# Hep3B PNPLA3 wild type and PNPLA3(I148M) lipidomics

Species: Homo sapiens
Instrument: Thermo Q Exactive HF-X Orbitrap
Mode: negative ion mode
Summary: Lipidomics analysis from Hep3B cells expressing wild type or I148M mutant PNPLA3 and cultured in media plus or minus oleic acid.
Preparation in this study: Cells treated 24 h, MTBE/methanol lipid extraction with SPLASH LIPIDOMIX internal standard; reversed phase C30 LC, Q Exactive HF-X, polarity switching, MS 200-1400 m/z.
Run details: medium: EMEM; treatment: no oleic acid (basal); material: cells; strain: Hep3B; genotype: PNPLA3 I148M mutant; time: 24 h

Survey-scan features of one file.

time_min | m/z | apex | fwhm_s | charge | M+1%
11.85 | 965.5534 | 7.9e4 | 6 | - | -
11.87 | 899.5663 | 2.6e5 | 7 | 1 | 38
11.87 | 958.5339 | 1.3e5 | 12 | - | -
11.87 | 905.6109 | 1.2e5 | 18 | - | -
11.87 | 650.4977 | 1.2e5 | 9 | - | -
11.87 | 1598.1332 | 1.1e5 | 13 | 1 | 78
11.87 | 790.9778 | 1.0e5 | 13 | - | -
11.87 | 829.0191 | 1.0e5 | 10 | - | -
11.88 | 920.5642 | 2.5e5 | 13 | - | -
11.88 | 582.5103 | 2.2e5 | 7 | 1 | 36
11.88 | 926.5355 | 1.3e5 | 23 | - | -
11.88 | 920.5174 | 1.2e5 | 17 | - | -
11.88 | 790.1482 | 9.8e4 | 9 | - | -
11.88 | 397.3687 | 9.0e4 | 7 | - | -
11.88 | 780.5337 | 8.3e4 | 9 | - | -
11.88 | 797.0769 | 7.0e4 | 13 | - | -
11.90 | 770.5682 | 9.3e4 | 18 | - | -
11.90 | 1636.1501 | 8.0e4 | 5 | - | -
11.90 | 853.6281 | 7.1e4 | 9 | - | -
11.91 | 922.5786 | 2.7e5 | 21 | 1 | 69
11.91 | 1536.1113 | 1.9e5 | 18 | - | -
11.91 | 1562.1290 | 1.0e5 | 13 | - | -
11.91 | 1638.1636 | 1.0e5 | 11 | 1 | 72
11.92 | 794.5710 | 2.1e5 | 11 | 1 | 48
11.92 | 708.5460 | 1.9e5 | 8 | - | -
11.92 | 1099.2713 | 1.5e5 | 5 | 1 | 110
11.92 | 1601.1523 | 1.2e5 | 9 | - | -
11.92 | 921.5672 | 1.2e5 | 14 | - | -
11.92 | 223.0280 | 1.1e5 | 6 | - | -
11.92 | 790.9630 | 9.1e4 | 11 | - | -
11.94 | 1517.1293 | 9.4e4 | 6 | - | -
11.94 | 807.5519 | 9.4e4 | 4 | - | -
11.94 | 784.1239 | 8.2e4 | 12 | - | -
11.94 | 835.5730 | 6.2e4 | 5 | - | -
11.94 | 236.1052 | 5.9e4 | 8 | - | -
11.95 | 875.5653 | 2.8e5 | 11 | 1 | 67
11.95 | 884.5644 | 2.4e5 | 36 | - | -
11.95 | 756.5557 | 1.8e5 | 16 | 1 | 42
11.95 | 1524.0989 | 9.1e4 | 17 | - | -
11.95 | 1486.0826 | 8.8e4 | 7 | 1 | 85
11.95 | 426.4033 | 7.0e4 | 11 | - | -
11.95 | 812.5789 | 6.4e4 | 10 | - | -
11.97 | 214.5093 | 1.9e5 | 11 | - | -
11.97 | 411.3843 | 1.4e5 | 38 | - | -
11.97 | 1537.1155 | 1.3e5 | 16 | - | -
11.98 | 1510.0834 | 2.1e5 | 8 | 1 | 93
11.98 | 937.5811 | 1.7e5 | 6 | - | -
11.98 | 1506.0533 | 1.0e5 | 3 | - | -
11.98 | 233.9302 | 6.9e4 | 23 | - | -
11.98 | 499.4357 | 6.3e4 | 10 | - | -
12.00 | 955.5532 | 2.9e5 | 7 | 1 | 65
12.00 | 894.4823 | 2.1e5 | 8 | 1 | 56
12.00 | 900.4983 | 1.7e5 | 9 | 1 | 59
12.00 | 1530.0534 | 1.6e5 | 6 | 1 | 149
12.00 | 770.7223 | 1.3e5 | 5 | - | -
12.00 | 770.4957 | 1.2e5 | 10 | - | -
12.00 | 1653.0948 | 1.2e5 | 4 | 1 | 112
12.00 | 758.4000 | 1.1e5 | 7 | - | -
12.00 | 764.9199 | 1.0e5 | 10 | - | -
12.00 | 741.4882 | 7.7e4 | 4 | - | -
12.00 | 294.1793 | 7.5e4 | 24 | - | -
12.00 | 848.4847 | 6.0e4 | 5 | - | -
12.00 | 1573.1045 | 5.9e4 | 6 | - | -
12.00 | 232.9312 | 5.4e4 | 12 | - | -
12.01 | 1548.1043 | 2.2e5 | 11 | 1 | 70
12.01 | 798.5322 | 1.8e5 | 10 | - | -
12.01 | 1538.1164 | 8.8e4 | 19 | 1 | 57
12.01 | 482.3354 | 7.1e4 | 16 | - | -
12.01 | 297.1530 | 6.8e4 | 33 | - | -
12.01 | 241.9959 | 5.6e4 | 13 | - | -
12.04 | 760.5499 | 1.6e5 | 14 | - | -
12.04 | 313.2385 | 7.0e4 | 6 | - | -
12.04 | 962.4700 | 6.7e4 | 6 | - | -
12.04 | 462.3219 | 5.3e4 | 6 | - | -
12.04 | 749.5707 | 4.6e4 | 7 | - | -
12.05 | 811.5741 | 1.9e5 | 27 | - | -
12.05 | 425.4001 | 1.6e5 | 63 | - | -
12.05 | 672.4975 | 1.3e5 | 12 | - | -
12.05 | 736.5503 | 1.1e5 | 18 | - | -
12.05 | 806.5536 | 9.1e4 | 10 | - | -
12.05 | 221.1543 | 6.9e4 | 31 | - | -
12.07 | 952.5497 | 6.1e4 | 5 | - | -
12.08 | 236.1051 | 7.6e4 | 21 | - | -
12.08 | 841.6258 | 7.1e4 | 17 | - | -
12.08 | 271.2280 | 6.5e4 | 17 | - | -
12.08 | 858.4828 | 6.0e4 | 6 | - | -
12.08 | 909.5657 | 5.3e4 | 15 | - | -
12.10 | 796.5118 | 2.7e5 | 17 | 1 | 44
12.10 | 836.5829 | 2.2e5 | 17 | 1 | 45
12.10 | 848.5452 | 1.8e5 | 15 | - | -
12.10 | 239.0924 | 6.8e4 | 7 | - | -
12.10 | 827.6386 | 5.4e4 | 3 | - | -
12.11 | 249.9779 | 1.8e5 | 26 | - | -
12.11 | 698.5140 | 1.1e5 | 10 | - | -
12.11 | 219.8782 | 7.0e4 | 9 | - | -
12.11 | 280.9830 | 6.8e4 | 19 | - | -
12.11 | 211.0971 | 5.7e4 | 10 | - | -
12.13 | 248.9727 | 1.4e5 | 32 | - | -
12.13 | 566.5157 | 7.3e4 | 7 | - | -
12.13 | 727.6009 | 6.9e4 | 11 | - | -
